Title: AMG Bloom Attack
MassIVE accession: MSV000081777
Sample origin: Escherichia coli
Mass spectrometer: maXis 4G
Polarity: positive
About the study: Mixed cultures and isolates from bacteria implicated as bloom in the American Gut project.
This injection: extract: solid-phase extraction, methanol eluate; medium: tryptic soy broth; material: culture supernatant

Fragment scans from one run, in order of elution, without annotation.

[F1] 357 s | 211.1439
211.1450: 999
86.0963: 266
138.1289: 186
155.1550: 126
114.0894: 97
183.1500: 92
149.0163: 82
93.0145: 49
98.0543: 45
188.0054: 43
167.1047: 41
86.0801: 37
95.0842: 37
97.9899: 34
185.1683: 24

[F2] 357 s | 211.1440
211.1450: 999
86.0937: 225
87.1000: 92
183.1557: 84
98.0590: 82
154.0675: 63
184.1477: 59
74.9746: 52
110.0677: 45
121.0983: 38
166.1166: 35
120.0314: 33
152.0636: 33
155.0199: 33
186.0367: 30
186.9630: 30
153.0692: 26
138.1249: 21

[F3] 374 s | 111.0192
97.0095: 999
106.0160: 999
88.0034: 234
109.0158: 226
98.0075: 188
100.0110: 134
107.0135: 126
83.9929: 86
89.0033: 83
79.9975: 78
88.0195: 64
88.9907: 59
89.9975: 48
96.9523: 48

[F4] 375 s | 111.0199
97.0082: 999
106.0145: 495
98.0069: 450
107.0121: 164
89.0031: 145
88.0024: 113
100.0191: 82
101.0096: 82
109.0178: 77
98.0509: 70
108.0190: 68

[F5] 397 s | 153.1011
153.1009: 999
123.0876: 245
110.0882: 120
110.0577: 108
142.0352: 104
97.9895: 100
107.0616: 100
135.0780: 91
133.9203: 50

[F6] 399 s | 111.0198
97.0090: 999
106.0143: 564
88.0028: 244
98.0078: 111
109.0208: 82
89.0022: 70
87.0019: 38
80.9957: 34
99.0085: 34
100.0116: 32
107.0118: 30
78.9973: 25

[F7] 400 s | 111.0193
97.0099: 999
88.0042: 683
106.0142: 400
98.0062: 247
100.0099: 202
107.0139: 148
97.0958: 101
99.0067: 86
101.0070: 86
79.9950: 67
109.0193: 52
108.8713: 27

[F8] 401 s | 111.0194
97.0083: 999
106.0139: 805
88.0043: 623
100.0106: 383
107.0126: 378
98.0037: 335
109.0170: 205
89.0027: 182
88.0214: 125
97.0297: 118
99.9698: 90
88.0858: 81
90.8826: 69
93.0199: 69
99.0022: 62
82.9961: 58
103.9451: 58
79.9980: 53
104.9458: 48
101.9312: 44

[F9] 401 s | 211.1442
211.1452: 999
86.0959: 109
155.1500: 74
153.0683: 70
98.0594: 64
156.0853: 47
190.0361: 47
182.0746: 44
155.0782: 42
183.1526: 38
167.1480: 32

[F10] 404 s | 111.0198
97.0085: 999
106.0142: 300
88.0048: 214
107.0112: 214
100.0128: 88
100.1392: 75
88.9995: 59
106.9945: 59
101.9579: 52
109.0174: 46
101.0131: 43
88.0232: 41
79.0012: 35
96.0083: 33
98.0055: 33
97.0298: 30

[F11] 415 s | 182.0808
182.0824: 999
164.0713: 259
149.0494: 91
152.0492: 86
140.0726: 69
119.0692: 66
166.0485: 64
171.0320: 62
122.0580: 51
135.1201: 51
155.0950: 51
152.0955: 49
163.0641: 46
165.0480: 46
139.0792: 27
135.0573: 24

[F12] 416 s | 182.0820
182.0830: 999
164.0693: 122
155.1169: 90
113.0354: 62
163.0627: 58
138.0567: 56
138.0931: 54
127.1249: 48
140.0665: 44
122.0987: 42
155.0535: 42
139.0860: 40
104.0478: 38
154.1029: 32
125.9625: 28

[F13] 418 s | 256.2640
256.2654: 999
195.1378: 196
84.0781: 166
79.0509: 143
133.9814: 140
109.1075: 132
233.8988: 132
97.0953: 109
161.0816: 106
197.1301: 98
167.0265: 94
215.8850: 94
117.0920: 90
143.9803: 87
77.0028: 83
85.0990: 83
189.9957: 83
248.9033: 72
173.9738: 68
254.7263: 64
139.0777: 57

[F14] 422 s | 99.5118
88.0048: 999
97.0084: 947
83.0847: 593
97.8716: 479
88.0522: 302

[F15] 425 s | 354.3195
331.3057: 999
147.0854: 457
313.2918: 391
117.0730: 226
131.0905: 221
95.0168: 198
97.1018: 174
193.1273: 165
289.1164: 160
331.3507: 155
324.9194: 151
114.0765: 146
153.1105: 146
213.0710: 132
238.1283: 132
246.2355: 132
92.9450: 122
181.1271: 122
141.1091: 118
101.0372: 113
113.0763: 113
145.1042: 113
277.8754: 113
77.0010: 108
148.0812: 108
79.0215: 99
111.0633: 99
225.9860: 99

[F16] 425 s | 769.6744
769.6721: 999
213.0067: 468
197.0126: 362
194.9955: 268
214.9859: 256
198.9912: 226
229.0018: 211
180.9766: 158
232.9930: 156
198.0085: 149
199.9914: 148
196.9743: 144
210.9903: 134
179.0008: 97
223.0258: 97
216.9995: 90
153.0097: 65
230.0010: 65
214.0058: 59
183.9961: 55
215.9893: 55
255.0594: 55
231.0099: 54
194.1227: 52
211.1615: 52
180.9994: 50
256.9887: 50
117.9594: 49

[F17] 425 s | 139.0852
139.0844: 999
116.9732: 252
121.0643: 146
80.9477: 124
122.0735: 119
111.0904: 115
98.0618: 106

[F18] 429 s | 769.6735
769.6766: 999
213.0054: 420
197.0113: 337
229.0016: 299
198.9912: 258
194.9975: 172
198.0088: 131
232.9946: 118
247.0093: 106
179.0004: 102
214.9848: 83
182.9924: 74
214.0076: 64
196.9786: 60
230.0111: 57
199.9912: 53
215.9864: 53
231.0135: 53
180.9744: 51
283.0827: 47
217.0014: 40
248.0136: 40
152.0307: 37
164.9833: 36
183.9724: 36
672.8745: 36
243.0554: 33
447.2030: 32

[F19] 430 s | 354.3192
331.3020: 999
95.0154: 396
99.0619: 360
131.0848: 263
313.2856: 259
117.0732: 243
149.0998: 158
77.0073: 154
330.8431: 133
74.9387: 125
113.0282: 125
148.0855: 125
126.1448: 121
332.3031: 121
354.3146: 121
163.1132: 117
332.3560: 117
142.9435: 109
295.2773: 109
135.0997: 105
181.1883: 105
191.1476: 105
220.9968: 105
270.9565: 97
93.0356: 89
104.0505: 89
123.0591: 89
243.1098: 89

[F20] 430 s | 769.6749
769.6725: 999
229.0009: 465
197.0113: 308
213.0044: 293
194.9952: 234
178.9998: 228
214.0094: 207
214.9872: 185
198.9904: 151
247.0090: 134
196.9747: 101
180.9841: 97
210.9946: 97
198.0128: 89
153.0041: 80
215.9888: 64
182.9968: 62
195.9964: 52
223.0264: 52
201.0010: 50
164.9885: 47
396.7288: 47
182.9729: 43
231.0178: 43
212.9586: 41
259.8627: 41
334.8400: 39
249.0113: 38

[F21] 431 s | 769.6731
769.6720: 999
213.0061: 363
228.9973: 335
194.9966: 247
197.0135: 242
210.9937: 212
196.9748: 200
198.9928: 189
247.0103: 187
180.9799: 170
178.9973: 146
214.0078: 77
195.9954: 76
214.9907: 76
230.0014: 60
281.1017: 60
233.9925: 58
215.9872: 56
217.0022: 53
216.9904: 52
233.0103: 52
211.9889: 50
165.9832: 47
164.9944: 46
180.0019: 45
181.9810: 45
223.0224: 44
232.9844: 40

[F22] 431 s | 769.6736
769.6743: 999
197.0118: 525
229.0043: 310
194.9971: 283
213.0044: 241
247.0101: 241
198.9889: 215
210.9879: 201
196.9735: 171
214.9863: 167
214.0066: 164
180.9826: 157
164.9891: 129
232.9961: 117
215.9886: 77
178.9977: 76
182.9940: 71
229.9872: 71
231.0142: 68
223.0279: 64
231.0875: 61
151.0245: 52
182.9730: 52
240.9786: 51
405.0229: 51
506.6971: 51
217.0058: 49
230.9998: 49

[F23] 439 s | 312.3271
312.3274: 999
88.0764: 145
310.3145: 104
123.1028: 73
203.1263: 63
184.9864: 53
112.1129: 51
109.0984: 49
153.0044: 49
160.1078: 45
210.9636: 45
201.1196: 41
308.8615: 39
270.2831: 37
280.0947: 37
120.0428: 35
184.8877: 35

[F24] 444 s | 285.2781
285.2798: 999
139.1135: 238
89.0551: 233
103.0738: 160
110.0754: 155
125.0948: 155
256.8888: 155
233.8944: 145
243.8857: 145
95.0826: 141
86.0967: 136
229.2032: 131
181.0968: 126
125.0802: 121
245.0424: 121
153.1230: 116
162.9987: 116
246.9148: 116
266.2210: 116
127.9507: 112
262.8977: 107
173.1549: 97
209.1903: 97
263.8747: 97
127.1100: 92
280.8981: 87
283.2611: 87
85.0969: 82

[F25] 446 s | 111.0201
97.0095: 999
106.0149: 579
88.0036: 538
98.0063: 264
107.0114: 166
100.0146: 85
93.0007: 64
88.9961: 61
96.9061: 59
101.9923: 44
101.0037: 43
97.0513: 35
84.9464: 33
101.9468: 25

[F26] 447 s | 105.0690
105.0685: 999
79.0511: 183
103.0542: 121
81.0329: 43
74.9379: 19

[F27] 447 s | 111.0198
97.0085: 999
106.0150: 544
88.0035: 406
98.0069: 217
109.0177: 169
89.0017: 155
107.0113: 62
100.0135: 56
79.0016: 46
97.9875: 30

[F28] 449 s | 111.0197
97.0087: 999
106.0148: 493
88.0039: 288
98.0059: 218
107.0133: 213
89.0011: 89
109.0161: 87
97.0827: 43
100.0126: 43
83.9974: 37
79.0002: 34
94.9469: 34
90.0087: 30
100.0421: 29

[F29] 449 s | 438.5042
438.5037: 999
203.1002: 138
425.5069: 25
312.3005: 24
361.1626: 24
367.0330: 22
136.0701: 20
194.1175: 20
258.0207: 20
360.1810: 20
184.2081: 19
149.0099: 18
186.2104: 18
324.1067: 17
250.8788: 16
340.8260: 16
393.3021: 16
185.9926: 15
335.6519: 15
342.9313: 15
242.2905: 14
205.0151: 14
370.8130: 14
211.1002: 13
350.0513: 13
359.2328: 13
222.1229: 12
241.1537: 11

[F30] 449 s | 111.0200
97.0087: 999
106.0136: 783
88.0041: 340
98.0076: 253
78.9981: 145
89.0017: 62
107.0112: 62
87.0049: 59
109.0166: 53
100.0113: 40
97.0993: 32
105.9351: 26
101.0083: 22
106.1164: 21
